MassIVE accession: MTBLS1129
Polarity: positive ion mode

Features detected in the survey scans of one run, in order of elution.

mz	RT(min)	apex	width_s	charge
653.363	3.77	8.3e3	2	-
918.889	3.77	8.2e3	2	-
653.070	3.77	8.1e3	2	-
853.855	3.77	8.0e3	3	-
747.209	3.77	7.6e3	2	-
653.501	3.77	7.2e3	2	-
747.611	3.77	6.5e3	2	-
929.274	3.77	6.4e3	2	-
658.351	3.77	6.3e3	3	-
926.280	3.77	6.3e3	2	-
788.754	3.77	6.2e3	2	3
933.754	3.77	6.1e3	3	2
892.745	3.77	5.8e3	2	-
861.042	3.77	5.7e3	2	-
929.066	3.77	5.6e3	2	-
926.075	3.77	5.6e3	2	-
774.396	3.77	5.6e3	1	3
659.066	3.77	5.4e3	2	-
919.092	3.77	5.1e3	3	-
946.313	3.77	5.1e3	3	-
772.910	3.77	5.1e3	2	2
711.382	3.77	4.8e3	2	-
860.847	3.77	4.7e3	3	-
854.063	3.77	4.7e3	3	-
925.873	3.77	4.5e3	2	-
756.577	3.77	4.4e3	2	2
658.772	3.78	1.2e4	3	-
765.582	3.78	1.2e4	3	2
658.491	3.78	9.5e3	2	-
918.292	3.78	7.7e3	3	-
892.989	3.78	7.3e3	4	2
834.429	3.78	4.9e3	2	1
771.903	3.78	4.6e3	2	-
385.146	3.79	2.5e4	2	1
141.069	3.79	2.1e4	4	1
115.053	3.79	4.6e3	5	-
686.779	3.79	5.3e3	2	-
686.575	3.79	4.6e3	3	-
835.444	3.80	5.9e3	3	-
204.174	3.81	5.6e3	2	-
844.249	3.82	2.4e4	2	-
844.458	3.82	2.2e4	3	-
844.048	3.82	2.0e4	2	1
844.649	3.82	1.2e4	2	-
843.853	3.82	8.4e3	2	1
773.710	3.82	8.3e3	3	-
773.540	3.82	5.7e3	3	3
851.838	3.82	5.7e3	2	-
928.252	3.82	5.7e3	2	-
852.039	3.82	5.6e3	2	-
928.447	3.82	4.9e3	2	-
710.040	3.82	4.5e3	2	-
734.558	3.83	6.4e3	3	-
734.362	3.83	6.0e3	3	-
734.153	3.83	5.5e3	3	-
872.227	3.83	5.4e3	2	-
774.053	3.83	5.4e3	2	-
851.637	3.83	4.8e3	3	-
710.209	3.83	4.4e3	2	-
707.862	3.83	5.0e3	2	2
786.976	3.84	1.5e4	2	-
787.591	3.84	1.1e4	3	-
786.777	3.84	8.8e3	2	1
983.719	3.84	8.0e3	2	-
759.571	3.84	7.3e3	21	-
983.468	3.84	6.2e3	2	-
734.569	3.84	4.8e3	7	-
787.176	3.84	1.6e4	2	-
787.381	3.84	1.5e4	2	-
608.749	3.84	9.2e3	2	2
807.442	3.84	6.2e3	4	-
962.446	3.84	4.7e3	2	-
807.638	3.85	5.3e3	2	-
785.376	3.85	4.8e3	2	-
819.194	3.85	4.4e3	1	-
866.868	3.86	1.7e4	3	-
867.072	3.86	1.5e4	3	-
866.670	3.86	1.3e4	2	-
361.199	3.86	1.3e4	2	1
867.272	3.86	9.4e3	2	-
758.567	3.86	1.8e4	24	-
866.470	3.86	6.4e3	2	1
218.148	3.86	5.6e3	3	-
765.410	3.86	4.5e3	2	-
398.760	3.87	6.3e3	24	2
784.581	3.88	7.6e3	26	-
231.904	3.89	7.1e3	7	-
399.769	3.90	7.7e3	25	2
810.194	3.91	4.6e3	2	-
809.582	3.92	9.5e3	3	-
699.131	3.92	8.4e3	2	-
236.999	3.92	6.2e3	15	-
783.669	3.92	5.0e3	2	-
698.874	3.92	4.7e3	2	2
787.601	3.93	6.1e3	3	1
783.413	3.93	5.3e3	3	2
655.353	3.93	8.5e3	3	-
818.692	3.93	4.6e3	2	2
819.439	3.93	4.4e3	3	-
760.581	3.94	2.1e4	25	-
